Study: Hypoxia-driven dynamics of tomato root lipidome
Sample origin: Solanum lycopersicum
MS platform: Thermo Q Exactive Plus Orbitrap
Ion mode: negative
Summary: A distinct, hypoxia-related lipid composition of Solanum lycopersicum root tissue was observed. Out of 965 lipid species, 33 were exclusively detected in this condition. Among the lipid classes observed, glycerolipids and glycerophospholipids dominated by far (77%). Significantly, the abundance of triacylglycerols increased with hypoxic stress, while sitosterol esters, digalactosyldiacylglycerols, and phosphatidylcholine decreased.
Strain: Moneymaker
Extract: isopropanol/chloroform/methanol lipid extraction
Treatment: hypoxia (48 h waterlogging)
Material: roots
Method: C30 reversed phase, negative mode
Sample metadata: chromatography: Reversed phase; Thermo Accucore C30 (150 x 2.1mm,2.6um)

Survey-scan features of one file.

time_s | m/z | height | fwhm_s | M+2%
278 | 113.9875 | 3.5e5 | 49 | -
278 | 114.9327 | 3.2e5 | 79 | -
278 | 112.9452 | 1.1e5 | 5 | -
278 | 112.9804 | 9.4e4 | 13 | -
279 | 112.9804 | 9.3e4 | 8 | -
282 | 112.9802 | 1.0e5 | 6 | -
282 | 115.9155 | 7.8e4 | 18 | -
282 | 779.4073 | 1.3e5 | 10 | -
282 | 380.1651 | 8.8e4 | 16 | -
282 | 193.9304 | 6.8e4 | 17 | -
283 | 117.9177 | 3.0e5 | 4 | -
283 | 408.1609 | 1.2e5 | 24 | -
287 | 100.9245 | 3.9e5 | 5 | -
287 | 131.9143 | 3.9e5 | 19 | -
287 | 117.9177 | 3.0e5 | 5 | -
287 | 117.9349 | 4.7e5 | 13 | -
287 | 156.9799 | 3.2e5 | 4 | -
288 | 113.0238 | 9.8e4 | 4 | -
289 | 142.9281 | 4.8e5 | 5 | -
289 | 158.9898 | 9.1e4 | 25 | -
289 | 148.9378 | 7.6e4 | 14 | -
290 | 112.9459 | 1.1e5 | 9 | -
290 | 144.9166 | 6.8e4 | 11 | -
291 | 386.1403 | 1.5e5 | 10 | -
292 | 226.9780 | 4.2e5 | 26 | -
292 | 349.2418 | 3.6e5 | 10 | 4
292 | 158.9897 | 9.8e4 | 8 | -
292 | 115.9152 | 6.9e4 | 8 | -
294 | 156.9799 | 4.5e5 | 14 | -
294 | 100.9245 | 3.7e5 | 7 | -
294 | 117.9177 | 3.4e5 | 11 | -
294 | 130.9277 | 1.9e5 | 13 | -
294 | 112.9800 | 1.2e5 | 11 | -
294 | 112.9446 | 1.2e5 | 4 | -
294 | 114.9885 | 8.6e4 | 26 | -
294 | 115.9153 | 7.4e4 | 13 | -
295 | 279.2329 | 1.2e5 | 8 | -
295 | 580.9076 | 8.0e4 | 17 | -
295 | 144.9166 | 7.3e4 | 13 | -
296 | 379.1582 | 3.6e5 | 22 | 8
296 | 538.1329 | 9.3e4 | 11 | -
296 | 265.1440 | 7.9e4 | 18 | -
297 | 112.9883 | 1.3e5 | 43 | -
297 | 422.1615 | 8.3e4 | 15 | -
298 | 112.9803 | 1.3e5 | 10 | -
298 | 604.9263 | 9.5e4 | 34 | -
299 | 112.9893 | 9.6e4 | 12 | -
301 | 113.0238 | 7.1e4 | 3 | -
302 | 100.9245 | 4.0e5 | 7 | -
302 | 113.9248 | 5.3e5 | 4 | -
302 | 117.9177 | 3.1e5 | 8 | -
302 | 113.0228 | 1.3e5 | 7 | -
302 | 144.9781 | 8.3e4 | 8 | -
302 | 115.9151 | 7.7e4 | 19 | -
308 | 100.9245 | 4.0e5 | 6 | -
309 | 144.9163 | 8.2e4 | 16 | -
309 | 131.9143 | 4.1e5 | 11 | -
309 | 117.9177 | 3.5e5 | 3 | -
309 | 101.9323 | 3.1e5 | 273 | -
309 | 720.9008 | 1.2e5 | 23 | 78
309 | 174.9253 | 9.7e4 | 52 | -
309 | 718.9038 | 9.5e4 | 22 | -
309 | 163.9208 | 8.7e4 | 54 | -
309 | 115.9593 | 8.2e4 | 12 | -
310 | 117.9349 | 5.9e5 | 60 | -
310 | 113.9248 | 5.5e5 | 6 | -
310 | 133.9223 | 4.2e5 | 28 | -
310 | 130.9277 | 2.1e5 | 80 | -
310 | 119.9229 | 1.0e5 | 57 | -
310 | 171.9459 | 9.8e4 | 9 | -
310 | 144.9282 | 9.0e4 | 92 | -
310 | 144.9784 | 7.8e4 | 5 | -
310 | 146.9375 | 7.7e4 | 10 | -
311 | 159.9745 | 5.9e5 | 8 | -
311 | 100.9245 | 4.1e5 | 8 | -
311 | 114.9327 | 3.1e5 | 52 | -
311 | 101.9227 | 1.3e5 | 19 | -
311 | 134.9205 | 1.3e5 | 34 | -
311 | 606.9234 | 1.2e5 | 13 | 71
311 | 265.1441 | 8.4e4 | 7 | -
311 | 112.9800 | 7.8e4 | 6 | -
311 | 128.9272 | 7.6e4 | 6 | -
312 | 117.9177 | 3.3e5 | 7 | -
312 | 144.9165 | 8.0e4 | 9 | -
313 | 115.9153 | 7.5e4 | 9 | -
314 | 115.8792 | 8.3e4 | 12 | -
314 | 144.8661 | 7.8e4 | 12 | -
315 | 115.9227 | 7.5e4 | 37 | -
316 | 134.9205 | 9.5e4 | 8 | -
316 | 113.0224 | 7.6e4 | 3 | -
316 | 144.9269 | 7.5e4 | 20 | -
320 | 144.9794 | 7.1e4 | 8 | -
320 | 144.9171 | 6.9e4 | 5 | -
321 | 113.9248 | 5.4e5 | 5 | -
321 | 101.9226 | 1.1e5 | 6 | -
321 | 241.9133 | 9.8e4 | 51 | -
323 | 144.9163 | 8.0e4 | 13 | -
323 | 115.9153 | 7.4e4 | 8 | -
324 | 112.9888 | 7.3e4 | 8 | -
326 | 257.9084 | 3.8e5 | 51 | -
326 | 117.9177 | 3.0e5 | 7 | -
326 | 113.9248 | 5.2e5 | 6 | -
326 | 100.9245 | 4.2e5 | 14 | -
326 | 113.9875 | 2.4e5 | 26 | -
326 | 163.8963 | 1.5e5 | 51 | -
326 | 148.9379 | 8.1e4 | 35 | -
327 | 113.0228 | 9.8e4 | 9 | -
327 | 144.9778 | 7.8e4 | 15 | -
327 | 115.9596 | 7.6e4 | 18 | -
328 | 144.9164 | 8.0e4 | 13 | -
329 | 115.9152 | 7.7e4 | 15 | -
329 | 131.9143 | 4.0e5 | 9 | -
331 | 113.9248 | 5.1e5 | 4 | -
331 | 134.9205 | 1.3e5 | 99 | -
331 | 101.9227 | 1.3e5 | 152 | -
332 | 115.8792 | 7.2e4 | 9 | -
333 | 193.9304 | 6.9e4 | 5 | -
336 | 112.9459 | 6.8e4 | 6 | -
338 | 113.9248 | 5.1e5 | 6 | -
338 | 101.9399 | 2.7e5 | 34 | -
338 | 144.8664 | 7.2e4 | 8 | -
338 | 115.8793 | 7.1e4 | 10 | -
339 | 148.9378 | 6.8e4 | 11 | -
340 | 100.9245 | 3.8e5 | 4 | -
340 | 117.9177 | 2.9e5 | 6 | -
342 | 144.9163 | 7.2e4 | 20 | -
342 | 112.9803 | 7.0e4 | 9 | -
343 | 144.9788 | 7.3e4 | 2 | -
344 | 142.9278 | 6.3e5 | 22 | -
344 | 148.9378 | 7.6e4 | 5 | -
345 | 100.9245 | 3.9e5 | 7 | -
345 | 213.9180 | 1.3e5 | 51 | -
345 | 115.9154 | 6.9e4 | 8 | -
347 | 131.9143 | 3.6e5 | 16 | -
347 | 144.9163 | 8.9e4 | 7 | -
347 | 115.9149 | 7.7e4 | 7 | -
347 | 115.9595 | 7.2e4 | 19 | -
348 | 117.9177 | 3.2e5 | 8 | -
349 | 131.9143 | 3.4e5 | 10 | -
350 | 100.9244 | 3.3e5 | 7 | -
352 | 112.9798 | 9.1e4 | 10 | -
355 | 112.9800 | 1.2e5 | 11 | -
355 | 112.9794 | 9.4e4 | 4 | -
355 | 468.1431 | 7.2e4 | 22 | -
356 | 117.9177 | 2.8e5 | 5 | -
356 | 112.9448 | 1.2e5 | 3 | -
356 | 356.1590 | 7.2e4 | 5 | -
357 | 156.9799 | 4.1e5 | 8 | -
357 | 384.1610 | 1.5e5 | 15 | -
357 | 148.9379 | 7.5e4 | 150 | -
358 | 113.0235 | 1.1e5 | 2 | -
359 | 131.9143 | 3.4e5 | 15 | -
359 | 117.9177 | 2.6e5 | 3 | -
359 | 114.9326 | 2.6e5 | 7 | -
362 | 117.9349 | 4.6e5 | 2 | -
363 | 112.9803 | 1.1e5 | 11 | -
363 | 117.9349 | 4.9e5 | 3 | -
363 | 133.9223 | 3.7e5 | 7 | -
363 | 115.9149 | 6.9e4 | 10 | -
364 | 114.9326 | 2.5e5 | 7 | -
364 | 112.9806 | 8.8e4 | 4 | -
366 | 784.8902 | 1.6e5 | 25 | -
367 | 117.9177 | 3.0e5 | 3 | -
368 | 226.9780 | 5.0e5 | 25 | -
368 | 782.8931 | 1.7e5 | 24 | -
368 | 786.8873 | 9.9e4 | 23 | 39
368 | 100.9245 | 3.5e5 | 16 | -
368 | 342.8549 | 2.0e5 | 74 | -
368 | 514.1328 | 1.7e5 | 9 | 15
368 | 398.1612 | 1.5e5 | 7 | -
368 | 780.8962 | 1.4e5 | 18 | -
368 | 610.3903 | 1.1e5 | 5 | -
369 | 156.9799 | 5.4e5 | 17 | 19
369 | 356.1598 | 1.2e5 | 7 | -
369 | 301.2384 | 9.5e4 | 7 | -
369 | 255.2328 | 8.2e4 | 8 | -
370 | 668.9157 | 2.4e5 | 16 | 88
370 | 666.9187 | 2.0e5 | 14 | -
370 | 672.9100 | 1.3e5 | 11 | -
370 | 248.9602 | 1.6e5 | 8 | -
371 | 112.9455 | 1.4e5 | 4 | -
371 | 662.3368 | 7.5e4 | 7 | -
372 | 193.9304 | 8.0e4 | 9 | -
373 | 112.9802 | 1.2e5 | 11 | -
374 | 113.9248 | 5.2e5 | 16 | -
374 | 100.9245 | 3.5e5 | 4 | -
374 | 117.9177 | 3.2e5 | 7 | -
375 | 144.9162 | 6.9e4 | 23 | -
377 | 113.0237 | 8.8e4 | 4 | -
378 | 158.9897 | 7.7e4 | 7 | -
379 | 131.9143 | 3.2e5 | 5 | -
380 | 113.0227 | 1.4e5 | 3 | -
380 | 117.9177 | 3.2e5 | 6 | -
380 | 115.8788 | 6.8e4 | 3 | -
381 | 117.9349 | 5.3e5 | 17 | -
381 | 113.9248 | 5.2e5 | 10 | -
381 | 112.9451 | 1.1e5 | 3 | -
382 | 596.3933 | 8.1e4 | 8 | -
384 | 113.9875 | 3.7e5 | 4 | -
385 | 158.9897 | 9.2e4 | 8 | -
